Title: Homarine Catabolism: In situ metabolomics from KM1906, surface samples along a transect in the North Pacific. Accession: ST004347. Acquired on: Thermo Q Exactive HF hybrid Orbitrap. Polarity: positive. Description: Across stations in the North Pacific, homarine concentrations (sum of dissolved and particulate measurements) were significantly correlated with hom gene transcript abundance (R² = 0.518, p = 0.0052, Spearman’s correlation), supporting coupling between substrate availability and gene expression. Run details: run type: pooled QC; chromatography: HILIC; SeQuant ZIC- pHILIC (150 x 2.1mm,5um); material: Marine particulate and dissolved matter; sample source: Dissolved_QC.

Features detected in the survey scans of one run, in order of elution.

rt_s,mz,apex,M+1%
124,113.060,3.5e4,-
124,106.066,3.5e4,-
124,239.128,3.1e4,-
124,359.208,3.1e4,-
125,234.170,9.5e4,-
125,267.961,5.6e4,-
125,206.045,5.1e4,-
125,269.959,4.6e4,-
125,246.207,4.6e4,-
125,82.053,3.2e4,-
125,357.968,2.8e4,-
126,211.144,9.8e4,-
126,160.133,5.8e4,-
126,262.144,3.9e4,-
126,181.134,3.7e4,-
126,292.014,2.7e4,-
126,83.050,2.6e4,-
127,344.207,8.4e4,-
127,197.097,8.3e4,-
127,453.344,6.3e4,-
127,204.066,5.6e4,-
127,179.087,4.7e4,-
127,179.118,3.4e4,-
127,184.181,8.5e4,-
127,183.113,6.6e4,-
127,227.082,5.7e4,-
127,177.112,5.5e4,-
127,360.249,5.5e4,-
127,182.139,5.3e4,-
127,192.066,3.5e4,-
127,399.395,2.8e4,-
128,143.118,9.1e4,-
128,181.076,8.5e4,-
128,210.106,6.9e4,-
128,127.087,3.9e4,-
128,141.102,3.4e4,-
128,158.071,3.2e4,-
128,274.213,3.0e4,-
128,369.429,2.9e4,-
129,206.081,7.6e4,-
129,122.060,7.0e4,-
129,248.071,6.8e4,-
129,113.079,6.5e4,-
129,216.102,5.1e4,-
129,230.970,4.6e4,-
129,201.112,4.2e4,-
129,428.277,3.3e4,-
129,87.056,3.1e4,-
130,170.154,4.3e4,-
130,144.077,3.4e4,-
131,220.155,6.3e4,-
131,208.097,5.5e4,-
132,316.164,6.3e4,-
132,163.087,5.5e4,-
132,140.071,4.9e4,-
132,208.935,3.1e4,-
133,157.086,1.0e5,-
133,263.082,4.6e4,-
133,316.285,4.4e4,-
133,209.129,4.3e4,-
133,192.102,4.2e4,-
133,159.113,3.4e4,-
133,243.134,3.3e4,-
134,184.097,9.9e4,-
134,210.113,9.7e4,-
134,187.097,9.6e4,-
134,195.113,9.4e4,-
134,139.087,9.3e4,-
134,265.061,9.3e4,-
134,249.066,9.0e4,-
134,178.086,9.0e4,-
134,264.181,8.9e4,-
134,203.082,8.7e4,-
134,178.069,8.5e4,-
134,187.087,7.7e4,-
134,262.165,7.7e4,-
134,169.097,7.7e4,-
134,238.108,7.5e4,-
134,167.082,7.5e4,-
134,199.097,7.5e4,-
134,240.077,7.4e4,-
134,170.060,7.4e4,-
134,222.113,7.4e4,-
134,180.066,7.3e4,-
134,237.123,7.0e4,-
134,237.066,6.6e4,-
134,291.077,6.4e4,-
134,173.117,6.0e4,-
134,224.091,6.0e4,-
134,212.128,5.9e4,-
134,213.113,5.7e4,-
134,101.060,5.6e4,-
134,267.085,5.4e4,-
134,136.040,5.4e4,-
134,214.144,5.3e4,-
134,181.061,5.2e4,-
134,276.181,5.1e4,-
134,160.097,4.9e4,-
134,60.058,4.8e4,-
134,162.055,4.7e4,-
134,191.045,4.6e4,-
134,258.170,4.5e4,-
134,135.081,4.4e4,-
134,129.091,4.1e4,-
134,106.066,3.7e4,-
135,178.050,1.0e5,-
135,206.140,1.0e5,-
135,176.071,1.0e5,-
135,204.123,9.9e4,-
135,228.123,9.1e4,-
135,198.113,8.6e4,-
135,181.097,8.2e4,-
135,216.123,8.1e4,-
135,155.070,8.0e4,-
135,182.081,8.0e4,-
135,231.124,7.3e4,-
135,213.124,7.3e4,-
135,197.129,7.0e4,-
135,223.108,6.9e4,-
135,198.066,6.6e4,-
135,248.164,6.3e4,-
135,127.087,6.1e4,-
135,225.124,6.1e4,-
135,244.264,6.0e4,-
135,224.082,6.0e4,-
135,229.118,5.9e4,-
135,224.128,5.8e4,-
135,230.045,5.7e4,-
135,149.071,5.6e4,-
135,179.082,5.5e4,-
135,304.176,5.1e4,-
135,245.150,5.0e4,-
135,107.061,4.8e4,-
135,231.077,4.4e4,-
135,158.081,4.3e4,-
136,241.155,1.0e5,-
136,134.090,9.4e4,-
136,315.301,8.9e4,-
136,211.108,6.6e4,-
136,186.055,6.2e4,-
136,147.081,3.7e4,-
137,358.236,8.1e4,-
137,164.034,7.1e4,-
137,191.111,5.5e4,-
138,62.983,6.9e4,-
138,184.108,2.9e4,-
139,242.223,3.9e4,-
140,175.050,5.7e4,-
140,115.076,3.1e4,-
140,91.051,3.1e4,-
140,217.119,2.3e4,-
140,150.113,2.3e4,-
141,133.134,4.0e4,-
141,202.975,3.2e4,-
141,226.144,2.3e4,-
141,235.081,2.3e4,-
142,88.096,2.3e4,-
142,221.105,2.2e4,-
142,204.123,2.0e4,-
143,111.056,8.6e4,-
143,233.186,7.3e4,-
143,253.128,3.2e4,-
143,169.123,2.2e4,-
143,202.964,1.9e4,-
144,99.092,6.1e4,-
144,174.066,4.4e4,-
144,216.196,2.2e4,-
145,270.155,2.5e4,-
145,213.094,1.9e4,-
146,64.017,3.6e4,-
146,174.075,2.3e4,-
146,139.112,2.3e4,-
147,147.984,9.4e4,-
147,131.163,3.1e4,-
147,236.074,2.3e4,-
147,162.066,2.2e4,-
147,233.112,2.1e4,-
147,322.910,1.9e4,-
148,121.966,9.5e4,-
148,398.994,5.2e4,-
148,145.979,4.1e4,-
148,163.039,4.1e4,-
148,132.965,2.7e4,-
148,71.050,2.3e4,-
149,124.040,5.1e4,-
149,130.967,4.9e4,-
149,322.848,3.8e4,-
149,170.027,3.2e4,-
149,400.993,2.8e4,-
149,226.211,2.4e4,-
149,190.061,2.0e4,-
149,105.954,5.7e4,-
149,72.045,4.5e4,-
149,162.009,4.4e4,-
149,123.965,4.1e4,-
149,192.889,4.1e4,-
149,230.917,3.5e4,-
149,245.194,2.8e4,-
149,216.096,2.7e4,-
149,219.899,2.6e4,-
